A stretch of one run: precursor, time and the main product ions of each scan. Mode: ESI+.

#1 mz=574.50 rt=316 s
221.0867,32
264.0957,100
280.0730,48
281.0610,32
282.0515,34
296.0869,39
316.1374,79
354.0978,45
355.0852,30
475.0280,44
551.2567,69
555.2516,37
566.2200,33
571.9442,33

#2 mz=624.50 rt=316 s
221.0829,16
266.9982,11
280.0740,8
281.0503,11
316.1358,9
354.0919,14
355.0683,71
356.0670,29
357.0645,14
610.1851,100
611.1808,60
612.1801,37
613.1826,23
614.1940,10

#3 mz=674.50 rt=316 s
112.8942,36
212.8452,29
221.0866,53
325.1079,41
332.1155,36
341.0197,100
342.0110,34
343.0381,56
355.0762,62
429.0857,92
430.0954,74
653.1365,44
660.2730,54
669.2007,36

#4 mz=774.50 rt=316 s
112.8990,21
281.0503,24
296.0691,17
354.0965,24
503.1029,17
753.2630,26
758.2261,100
759.2315,48
760.2163,67
761.2139,38
762.2128,17
767.0774,31
769.3398,24
770.3781,21

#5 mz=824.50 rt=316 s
112.8972,51
280.0699,55
325.1024,100
327.1248,53
332.1069,41
354.0837,41
355.0757,70
731.2485,40
807.3112,83
810.2301,42
814.3193,42
815.0449,73
817.8453,42
820.4037,63

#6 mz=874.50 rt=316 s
112.8949,44
332.1139,41
354.0910,43
850.7305,55
852.4924,88
856.8026,44
859.3840,55
859.8436,55
861.4386,44
862.3631,89
864.2926,44
865.7671,67
868.4017,100
869.3151,44

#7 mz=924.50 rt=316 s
325.1133,35
812.9014,34
837.6234,35
889.2812,36
901.0357,45
906.0447,36
906.1892,36
907.9263,41
908.2291,90
909.2484,63
909.8119,41
911.3021,54
921.9960,100
922.2955,36

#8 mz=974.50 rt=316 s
163.0609,36
219.0283,50
325.1111,36
332.1154,36
354.0924,54
649.2013,36
941.8736,33
943.5993,33
951.9815,33
956.9858,44
960.4577,77
964.7691,100
965.3059,66
972.9684,50

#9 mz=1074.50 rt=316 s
487.1575,32
934.7619,71
973.2842,72
1001.3454,28
1045.6136,38
1056.9830,28
1057.7086,28
1057.9336,38
1058.8065,47
1062.0122,100
1065.4062,38
1066.3929,47
1067.1217,38
1067.9318,28

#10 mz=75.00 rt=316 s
53.0009,15
53.0360,6
54.0017,2
55.0527,6
56.0477,5
57.0310,3
57.0569,2
58.8744,6
59.0483,100
60.0443,30
61.0369,18
65.0365,9
69.0437,10
70.0640,5

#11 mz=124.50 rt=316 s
55.0547,21
58.0660,26
59.0495,74
65.0388,27
69.0715,20
70.0648,15
72.0812,23
77.0384,18
80.0502,16
84.0448,16
86.0971,100
91.0545,16
118.0862,55
121.0311,19

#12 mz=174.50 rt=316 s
55.0535,41
72.0800,87
84.0801,15
92.0487,13
107.0487,10
113.1068,37
118.0854,13
135.0427,25
136.0388,79
142.0847,14
153.0635,11
159.1124,100
160.1160,25
171.1135,30

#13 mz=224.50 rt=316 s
70.0661,8
85.0294,17
93.0715,12
112.0525,12
126.0668,100
149.0231,25
159.0651,8
159.1146,8
165.0532,20
203.0530,14
205.1595,28
218.1386,24
219.1750,10
220.1812,8

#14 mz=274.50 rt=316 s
86.0967,14
126.0632,15
132.1018,15
149.0234,100
150.0270,13
161.0682,10
163.0606,19
212.1291,25
230.1386,97
231.1391,18
248.1494,18
258.1324,92
259.1353,19
260.1584,12

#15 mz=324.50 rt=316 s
112.8959,6
126.0661,8
143.0308,7
159.1121,55
160.1131,7
176.0665,13
181.0934,9
196.0942,12
197.9280,8
203.0574,9
280.1177,6
316.1371,100
317.1397,24
318.1388,6

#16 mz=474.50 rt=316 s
126.0673,100
147.0661,10
207.0327,10
242.1167,47
295.1076,10
341.0176,36
342.0227,15
369.1231,13
429.0975,18
430.0902,10
445.1207,33
446.1259,14
460.2591,15
469.2106,12

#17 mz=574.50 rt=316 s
196.8696,56
264.0947,98
316.1345,55
338.1016,98
354.0933,71
355.0745,100
370.0758,59
371.1056,51
534.1849,51
551.2126,52
554.1608,52
555.2319,62
557.2333,62
570.2361,84

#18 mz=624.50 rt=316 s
221.0832,15
266.9992,9
281.0511,15
332.1154,8
338.1203,8
354.0935,9
355.0731,49
356.0710,19
357.0679,12
608.2572,8
610.1877,100
611.1841,68
612.1801,67
613.1761,35

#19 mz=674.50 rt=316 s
219.0236,32
221.0871,40
222.0783,27
280.0698,26
281.0551,23
341.0223,60
343.0201,24
354.0958,25
355.0772,69
370.0740,32
429.0893,100
430.0923,76
646.6205,53
665.3159,36

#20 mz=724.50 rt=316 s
112.8962,37
219.0230,84
332.1266,41
354.0959,100
370.0621,59
661.2896,42
701.8363,64
703.3074,54
704.3639,43
704.9937,43
710.6896,54
711.9326,43
719.3447,54
722.3627,54

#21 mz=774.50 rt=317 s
281.0533,32
332.1152,21
503.0993,22
752.7112,14
755.0356,17
758.0421,17
758.2283,100
759.2252,76
760.2165,76
760.3728,14
761.2291,33
762.2198,24
766.7022,20
770.6998,23

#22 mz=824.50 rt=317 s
197.0635,39
280.0704,100
332.1130,71
354.0933,40
355.0706,73
626.4882,35
649.2241,81
801.0992,40
802.2296,45
803.6994,40
807.9065,95
811.2703,90
812.8051,40
814.3519,40

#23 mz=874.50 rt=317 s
112.8950,35
114.8875,27
197.0747,32
280.0773,45
296.0552,35
756.7012,28
813.5783,29
851.2645,29
855.4063,29
857.6050,30
859.3644,100
859.8619,41
861.6296,30
862.7119,59

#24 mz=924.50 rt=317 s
901.7823,35
901.9011,42
902.2899,28
904.3286,33
906.0281,33
906.2651,28
907.2499,40
909.3510,28
910.2668,37
911.2971,45
915.8611,42
917.0668,38
921.7853,42
921.9825,100

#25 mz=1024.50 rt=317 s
197.0720,31
296.0708,37
332.1107,29
851.4705,28
958.5946,30
1001.2993,30
1001.5112,30
1003.7918,30
1005.4838,30
1007.0405,46
1009.3688,100
1011.8077,31
1014.8685,46
1015.7286,96

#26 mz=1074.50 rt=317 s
280.0619,77
370.0645,96
828.5992,88
967.7019,95
975.1581,95
978.0532,96
989.8896,96
1051.8705,99
1058.1547,99
1060.0160,75
1062.2379,100
1066.8429,100
1071.4308,75
1072.2861,100

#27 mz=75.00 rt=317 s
51.0251,2
53.0019,18
53.0392,6
54.0072,2
55.0555,8
56.0485,5
57.0572,2
58.8686,2
59.0497,100
60.0453,31
61.0360,19
65.0386,6
69.0459,10
72.0828,2

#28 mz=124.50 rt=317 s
55.0544,16
56.0499,16
58.0652,40
59.0498,50
59.0726,17
65.0384,19
69.0713,20
70.0648,19
77.0377,15
86.0968,100
91.0538,16
109.0408,18
118.0868,57
121.0301,18

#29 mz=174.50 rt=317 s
55.0550,37
72.0816,82
84.0820,15
92.0503,18
107.0504,14
108.0467,11
113.1089,35
135.0462,28
136.0412,93
137.0436,19
153.0672,15
159.1139,100
160.1170,19
171.1138,31

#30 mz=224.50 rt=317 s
70.0660,13
85.0298,21
91.0548,12
112.0523,16
113.0357,11
126.0668,100
149.0241,23
159.0682,18
165.0578,19
203.0541,23
205.1593,29
218.1405,43
219.1736,15
220.1805,13

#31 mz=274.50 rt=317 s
86.0960,13
126.0642,10
132.1015,14
149.0235,100
150.0281,9
161.0698,11
163.0621,14
212.1289,24
230.1389,87
231.1422,12
248.1475,17
258.1332,79
259.1363,15
260.1573,10

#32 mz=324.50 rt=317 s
126.0631,6
132.1014,5
159.1109,52
176.0655,9
181.0937,6
196.0946,7
197.9253,5
203.0513,9
220.0865,5
280.1073,5
301.1347,6
316.1343,100
317.1373,20
320.1599,11

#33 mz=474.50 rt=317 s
126.0658,100
147.0652,14
207.0308,12
221.0842,13
242.1146,34
281.0521,15
295.1022,12
341.0160,47
369.1230,12
429.0868,26
431.0899,14
445.1233,23
446.1191,21
460.2568,19

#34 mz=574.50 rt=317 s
221.0824,45
223.0778,66
281.0581,52
316.1366,53
354.0926,78
355.0938,43
552.2354,100
557.2298,47
560.2155,40
561.2644,51
565.2057,60
567.2523,54
568.2195,54
571.0526,54

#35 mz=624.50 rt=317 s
221.0847,9
281.0552,14
316.1363,10
354.0937,10
355.0686,45
356.0751,22
357.0705,9
400.9756,9
577.1262,7
610.1887,100
611.1816,88
612.1834,52
613.1790,28
614.1816,9

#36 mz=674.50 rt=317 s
219.0259,37
341.0199,59
343.0107,62
355.0723,54
356.0780,43
369.1093,33
371.0817,40
429.0910,100
430.0923,62
654.1943,47
665.2103,100
667.2333,35
669.2228,47
670.2681,59

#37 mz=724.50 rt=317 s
112.8940,41
197.0648,40
203.0583,47
219.0278,64
232.1191,39
276.1533,43
296.0892,39
354.0941,100
370.0865,66
604.7304,49
691.3198,75
701.1726,53
701.2453,45
709.3124,53

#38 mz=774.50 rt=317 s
281.0442,39
316.1270,30
332.1109,31
341.0081,39
354.0766,24
429.0830,48
648.7050,22
745.7333,61
751.3188,23
758.2213,100
759.2200,47
760.2183,35
761.1986,41
763.0153,23

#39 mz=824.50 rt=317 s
197.0672,100
280.0721,88
296.0601,66
332.1115,95
355.0586,62
503.1267,95
801.3071,53
801.5869,67
807.7963,54
808.0491,80
809.1695,94
811.2598,67
813.3286,54
819.8015,54

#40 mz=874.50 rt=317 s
197.0757,16
204.0947,15
219.0245,17
332.1127,35
370.0820,25
663.8269,16
743.1658,17
810.9139,18
856.3607,14
857.4107,36
859.3712,100
859.8654,95
868.0460,14
870.3942,14

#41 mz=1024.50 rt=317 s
280.0711,69
332.1117,34
370.0704,41
855.8801,100
921.1040,34
1001.4219,36
1004.8839,36
1005.3738,81
1008.6388,36
1009.4219,36
1016.6379,45
1016.8450,36
1017.8721,36
1020.2524,36

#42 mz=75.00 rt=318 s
51.0232,4
53.0025,18
54.0051,3
55.0546,5
56.0491,8
58.0367,3
58.0660,4
59.0500,100
60.0455,22
61.0288,12
61.0419,9
65.0384,7
69.0455,13
70.0662,4

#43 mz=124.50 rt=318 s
55.0541,21
58.0644,39
59.0482,62
65.0378,29
69.0692,24
70.0647,20
72.0801,32
73.0625,18
77.0379,17
84.0441,19
86.0953,100
107.0804,19
118.0848,73
121.0313,18

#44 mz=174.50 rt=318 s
55.0536,36
72.0799,72
84.0804,12
92.0488,15
107.0483,11
113.1073,30
135.0459,20
136.0398,100
137.0432,13
151.0610,10
153.0664,20
159.1135,83
160.1178,11
171.1134,27

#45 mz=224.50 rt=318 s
85.0298,30
91.0551,16
93.0706,12
112.0523,16
119.0503,17
126.0674,100
136.0777,14
149.0244,21
159.0671,17
165.0567,21
203.0543,13
205.1601,31
218.1404,37
220.1840,14

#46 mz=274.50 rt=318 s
86.0967,12
126.0639,9
132.1014,15
149.0243,100
150.0269,14
161.0687,10
163.0627,11
210.1149,9
212.1299,20
230.1405,71
231.1444,9
248.1500,19
258.1337,77
259.1379,15

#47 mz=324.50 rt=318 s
84.0813,6
159.1135,49
176.0679,12
181.0960,7
193.0980,6
196.0968,11
197.9271,6
203.0601,9
280.1252,6
301.2146,7
316.1412,100
317.1450,25
318.1475,7
320.1689,13

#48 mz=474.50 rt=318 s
126.0657,100
147.0646,23
207.0314,22
221.0829,21
242.1127,50
281.0454,14
341.0181,51
342.0203,18
429.0900,26
445.1169,42
446.1259,15
447.1240,14
460.2508,17
469.2047,17

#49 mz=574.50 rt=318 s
264.0911,74
280.0915,74
308.0820,37
316.1401,40
354.0821,100
355.0792,63
370.1076,64
419.1518,41
451.0336,45
551.2171,37
551.8174,56
561.2319,38
572.2037,41
572.2734,38

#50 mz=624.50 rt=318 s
221.0863,15
266.9973,11
281.0577,13
316.1404,11
338.1208,7
354.0976,13
355.0715,76
356.0786,16
357.0658,13
610.1874,100
611.1863,51
612.1876,35
613.1808,18
614.1786,8

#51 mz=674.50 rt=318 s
267.0347,35
325.1168,51
332.1095,39
341.0208,74
342.0199,67
355.0658,35
356.0773,35
370.0749,44
429.0936,100
431.0750,55
432.0939,50
654.1779,51
665.2117,62
667.7491,48

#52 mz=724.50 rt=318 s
112.8958,28
280.0708,40
354.0907,19
595.7274,18
669.2462,26
701.0038,33
702.1783,50
705.1902,100
710.3148,27
712.6804,27
715.0536,20
717.2872,47
719.3083,34
719.8311,27

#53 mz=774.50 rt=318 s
112.8939,67
219.0271,48
221.0831,48
267.0311,41
280.0707,51
281.0512,100
291.0932,46
354.0970,88
355.0780,61
371.0852,41
758.2119,45
759.2108,99
760.2144,54
762.2123,59

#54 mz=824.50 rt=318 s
266.0611,29
332.1125,34
355.0629,29
806.1852,50
806.8671,28
807.8702,36
808.1271,28
809.6453,29
811.3351,64
812.3283,43
813.2175,100
816.2327,50
818.2350,29
821.2028,29

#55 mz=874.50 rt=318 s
197.0707,32
219.0271,24
280.0751,27
850.8956,19
852.7750,19
856.3956,28
859.3768,100
859.8801,62
860.3696,24
860.3965,19
860.8820,28
862.1095,21
864.8263,19
864.8595,24

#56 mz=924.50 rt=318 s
832.3043,29
840.0714,29
840.8002,29
901.3008,30
906.2426,38
907.2596,46
907.3397,76
907.7992,30
908.2728,61
909.8087,76
912.9037,38
914.4319,53
919.8292,31
922.0051,100

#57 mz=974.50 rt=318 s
197.0668,95
325.1239,84
333.1104,57
355.0803,59
612.8170,51
612.9848,51
649.2388,52
650.2756,52
665.9550,53
774.3872,100
942.5739,63
951.6311,63
971.5781,48
972.8551,96

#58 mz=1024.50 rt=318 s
197.0691,100
280.0669,75
332.1186,54
865.6571,88
878.2925,88
934.6089,68
1001.8083,47
1004.8009,71
1008.0042,47
1010.8667,95
1014.3359,95
1018.9739,48
1020.0831,95
1021.8294,71

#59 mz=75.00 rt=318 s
51.0217,2
53.0025,14
53.0394,6
55.0556,6
56.0508,6
57.0569,5
59.0499,100
60.0460,19
61.0322,14
65.0389,6
69.0428,9
69.0691,4
71.0600,3
72.0793,4

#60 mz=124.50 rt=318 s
55.0535,14
57.0613,11
58.0652,41
59.0486,33
65.0386,12
69.0697,15
70.0644,11
72.0801,11
84.0426,12
86.0953,100
91.0538,14
101.0618,10
118.0878,59
121.0328,19

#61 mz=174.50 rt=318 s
55.0544,36
56.0496,13
72.0808,78
92.0494,18
113.1079,34
133.0322,12
135.0441,27
136.0400,100
137.0439,15
153.0664,26
154.0518,15
159.1139,81
160.1165,16
171.1150,22

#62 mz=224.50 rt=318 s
85.0280,35
112.0511,17
119.0485,18
123.0441,21
126.0657,100
136.0754,30
149.0223,37
159.0655,26
165.0556,44
177.1094,12
203.0520,21
205.1600,32
218.1381,40
219.1732,17

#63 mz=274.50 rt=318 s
86.0978,9
126.0650,10
132.1026,17
149.0247,100
150.0273,13
161.0698,8
163.0634,12
212.1301,22
230.1401,85
231.1427,14
248.1513,17
258.1349,82
259.1360,14
260.1595,9

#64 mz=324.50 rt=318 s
132.0998,8
156.0753,10
159.1129,65
176.0688,17
181.0951,14
191.0853,8
196.0927,15
197.9307,9
203.0569,11
301.2245,9
307.0669,9
316.1390,100
317.1413,19
320.1627,13

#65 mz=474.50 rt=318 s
126.0671,100
147.0666,18
207.0343,15
223.1114,16
242.1169,46
264.0979,14
341.0208,41
342.0199,14
369.1283,13
429.0910,23
445.1208,39
446.1194,14
447.1276,15
469.2045,17

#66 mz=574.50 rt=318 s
192.0382,40
208.0135,52
219.0521,41
221.0844,41
264.1012,89
280.0842,83
281.0558,83
282.0690,46
307.0636,96
316.1400,85
354.1008,100
355.0886,45
371.1396,52
556.2583,40

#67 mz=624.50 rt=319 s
221.0823,7
266.9992,9
281.0583,8
316.1353,8
354.0919,14
355.0670,59
356.0700,18
357.0659,14
610.1841,100
611.1858,72
612.1882,51
613.1703,26
614.1886,10
615.1918,10

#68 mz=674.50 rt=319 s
221.0859,45
281.0504,40
316.1401,35
341.0171,93
342.0109,29
354.0875,56
355.0782,52
356.0546,32
360.9951,60
429.0848,100
430.0997,80
431.0891,49
654.2181,35
669.2133,43

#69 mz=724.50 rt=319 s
196.8691,26
197.0724,26
280.0735,47
317.1430,33
354.0866,35
360.9977,67
387.0119,37
664.9240,36
684.8704,49
691.6874,49
709.0620,99
710.2997,50
712.2808,50
720.3351,100

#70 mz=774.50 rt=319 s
281.0528,25
316.1277,20
341.0077,18
355.0933,25
361.0036,25
371.0771,28
430.1284,24
758.2352,61
759.1111,18
759.2286,100
760.2397,61
764.7499,23
765.1328,18
765.3593,18

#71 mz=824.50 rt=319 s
281.0533,48
325.1166,52
354.0849,81
355.0759,90
356.0649,58
361.0029,100
751.6843,52
804.6542,54
806.3113,54
808.3439,54
812.0018,54
813.8666,82
814.7567,54
817.4031,54

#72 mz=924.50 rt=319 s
112.8926,35
197.0673,41
280.0680,65
325.1202,67
360.9878,100
811.2535,77
901.6146,47
904.4385,47
906.3361,47
909.0676,47
920.4246,35
920.9517,59
921.5346,47
921.9794,77

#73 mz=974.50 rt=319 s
280.0689,59
360.9895,100
753.0168,80
789.6669,99
811.2776,67
881.8535,69
901.9963,70
951.3174,72
956.0667,54
958.3781,72
958.7016,72
960.4471,54
961.6792,54
967.6337,91

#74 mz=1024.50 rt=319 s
197.0727,45
219.0329,23
266.0569,23
296.0799,36
323.0456,44
332.1092,55
361.0122,57
869.7379,31
976.6866,44
1003.1631,33
1005.8173,44
1010.4806,100
1013.1849,45
1013.3062,61

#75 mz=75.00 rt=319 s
51.0222,3
52.0196,3
53.0022,15
53.0382,5
55.0529,7
56.0501,7
57.0323,3
59.0484,100
60.0444,22
61.0310,12
65.0382,8
69.0448,4
69.0657,4
70.0658,5

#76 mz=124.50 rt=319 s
55.0539,14
58.0647,46
59.0486,39
59.0722,15
65.0379,15
69.0699,19
70.0657,15
72.0807,14
79.0520,11
80.0503,12
86.0599,11
86.0956,100
118.0854,45
121.0315,11

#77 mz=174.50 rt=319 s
55.0540,29
56.0497,15
72.0807,73
84.0807,12
92.0487,18
104.0532,12
113.1075,38
133.0309,17
135.0435,29
136.0400,100
153.0663,27
159.1135,78
160.1176,14
171.1131,22

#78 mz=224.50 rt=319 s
85.0286,35
112.0504,13
119.0493,21
123.0436,18
126.0664,100
136.0760,38
147.0446,17
149.0212,25
159.0656,22
165.0549,44
177.1012,17
203.0517,18
205.1594,30
218.1395,56

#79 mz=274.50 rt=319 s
86.0975,11
132.1038,17
149.0246,100
150.0280,11
153.0417,45
163.0630,15
210.1144,11
212.1295,26
230.1401,79
231.1439,12
248.1505,18
258.1349,85
259.1380,15
260.1605,10

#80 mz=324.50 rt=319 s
132.1018,11
153.0440,14
159.1136,70
175.0215,22
176.0660,13
181.0944,14
191.0851,14
196.0962,16
203.0569,12
307.0655,28
309.0414,10
316.1373,100
317.1393,36
320.1667,20

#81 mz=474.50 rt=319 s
126.0665,100
221.0844,20
223.1076,24
242.1135,46
281.0532,17
295.1013,19
341.0177,45
342.0179,21
369.1243,18
429.0892,35
430.0930,23
445.1198,47
446.1207,24
447.1161,17

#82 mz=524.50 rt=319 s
147.0650,25
264.1014,33
280.0723,25
281.0536,100
282.0602,25
283.0537,33
415.0427,29
503.1089,24
504.1164,22
504.2602,19
505.1143,30
517.2691,92
519.1439,57
520.1543,20

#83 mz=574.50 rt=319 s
208.0408,45
221.0841,51
280.0787,67
295.1089,47
307.0713,100
316.1294,91
354.0869,43
360.9993,54
551.2094,67
554.2031,64
555.2264,77
563.3491,87
570.2439,54
571.2628,54

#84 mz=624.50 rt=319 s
221.0865,9
323.0427,8
354.1085,7
355.0715,38
356.0760,12
357.0708,10
361.0022,7
400.9929,6
610.1835,100
611.1855,60
612.1787,60
613.1721,18
614.1944,11
615.1860,9

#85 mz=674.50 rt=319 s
341.0168,35
354.0998,37
355.0706,59
356.0818,33
360.9942,93
429.0906,100
430.0924,33
431.0821,37
651.0966,45
657.2803,41
666.7858,41
667.2417,27
669.2118,37
671.1808,30

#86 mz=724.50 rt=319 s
191.0242,12
261.0670,20
316.1416,82
323.0377,45
338.1187,23
345.0167,70
358.1073,32
360.9968,100
370.0983,32
524.1769,10
553.2379,39
700.9025,33
703.2037,22
708.9939,11

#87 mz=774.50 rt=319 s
197.0695,37
281.0596,25
354.0993,19
360.9971,75
362.9910,27
415.0273,25
758.2387,82
759.1871,55
759.2388,100
760.2176,75
761.2370,68
763.2272,41
764.3930,21
765.7145,27

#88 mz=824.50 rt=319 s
112.8944,16
197.0712,20
355.0756,28
360.9945,100
697.8140,23
784.8439,20
809.7133,15
811.2737,23
811.7076,15
812.2429,25
813.2171,20
813.3460,20
813.6647,30
819.7178,15

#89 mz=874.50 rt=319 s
229.0402,26
345.0216,47
360.9941,100
850.7674,63
855.4384,25
855.7905,29
856.1183,25
856.4075,32
859.8600,90
860.3777,38
861.3408,26
864.2362,32
868.8339,32
871.8878,39

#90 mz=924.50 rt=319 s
280.0654,20
332.1082,25
345.0197,25
360.9914,100
429.0955,19
890.3278,18
900.9358,18
901.0460,18
905.7774,21
909.8422,18
911.8369,18
915.9951,18
920.3342,23
922.0315,35

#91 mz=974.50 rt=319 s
345.0175,10
360.9980,100
361.9899,24
362.9957,12
493.8390,11
901.3385,11
944.2651,19
952.3539,15
958.8585,19
960.4203,11
961.3133,11
965.5871,15
970.4423,19
972.9647,15

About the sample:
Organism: Homo sapiens
MS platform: TripleTOF 5600+
Study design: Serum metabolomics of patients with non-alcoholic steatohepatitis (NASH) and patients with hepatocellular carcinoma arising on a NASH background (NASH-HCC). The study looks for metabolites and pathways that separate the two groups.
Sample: clinical group: NASH without carcinoma; material: serum; method: SWATH positive mode
Data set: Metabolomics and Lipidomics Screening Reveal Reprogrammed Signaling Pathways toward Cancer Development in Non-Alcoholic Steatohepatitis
